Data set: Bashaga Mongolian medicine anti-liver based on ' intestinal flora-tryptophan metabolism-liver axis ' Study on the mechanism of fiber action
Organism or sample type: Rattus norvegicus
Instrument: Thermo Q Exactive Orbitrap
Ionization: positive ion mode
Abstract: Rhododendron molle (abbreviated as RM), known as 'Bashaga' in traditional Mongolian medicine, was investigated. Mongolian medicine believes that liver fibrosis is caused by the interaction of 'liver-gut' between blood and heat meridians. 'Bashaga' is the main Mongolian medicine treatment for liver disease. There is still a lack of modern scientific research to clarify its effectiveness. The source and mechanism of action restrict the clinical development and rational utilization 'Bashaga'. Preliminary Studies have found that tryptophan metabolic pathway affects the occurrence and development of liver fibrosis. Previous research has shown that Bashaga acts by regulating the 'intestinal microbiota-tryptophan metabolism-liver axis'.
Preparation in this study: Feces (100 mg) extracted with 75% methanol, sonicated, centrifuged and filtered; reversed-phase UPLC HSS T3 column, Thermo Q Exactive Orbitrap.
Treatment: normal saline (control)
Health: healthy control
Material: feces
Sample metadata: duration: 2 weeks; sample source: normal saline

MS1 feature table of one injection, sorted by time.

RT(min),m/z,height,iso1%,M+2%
3.56,273.1680,5.2e5,-,-
3.56,432.2964,5.2e5,-,-
3.56,317.2116,5.1e5,-,-
3.56,411.2362,5.1e5,-,-
3.56,622.2948,5.0e5,-,-
3.56,339.1795,4.9e5,-,-
3.56,627.3393,4.2e5,-,-
3.56,368.2136,4.1e5,-,-
3.56,374.2907,4.0e5,-,-
3.56,407.2057,3.8e5,-,-
3.56,443.2795,3.7e5,-,-
3.56,395.2416,3.7e5,-,-
3.56,463.3057,3.6e5,-,-
3.56,299.1849,3.4e5,-,-
3.56,425.2155,3.3e5,-,-
3.56,123.1173,3.3e5,-,-
3.56,461.2893,3.2e5,-,-
3.56,215.1436,3.1e5,-,-
3.56,331.1907,3.1e5,-,-
3.56,416.3011,3.0e5,-,-
3.56,245.1541,3.0e5,-,-
3.56,261.1489,3.0e5,-,-
3.56,425.3046,2.6e5,-,-
3.56,399.1466,2.5e5,-,-
3.56,347.2222,2.5e5,-,-
3.56,179.1434,2.4e5,-,-
3.56,185.1329,2.3e5,-,-
3.56,425.2684,2.3e5,-,-
3.56,357.2636,2.3e5,-,-
3.56,229.1227,2.3e5,-,-
3.56,171.1171,1.8e5,-,-
3.60,251.1282,9.0e5,-,-
3.60,288.1963,5.0e5,-,-
3.60,233.1176,3.5e5,-,-
3.63,284.0585,1.6e6,-,-
3.63,275.2009,1.4e6,19,-
3.63,347.2432,1.0e6,-,-
3.63,337.2377,7.9e5,31,-
3.63,265.1802,7.5e5,-,-
3.63,319.2271,7.3e5,-,-
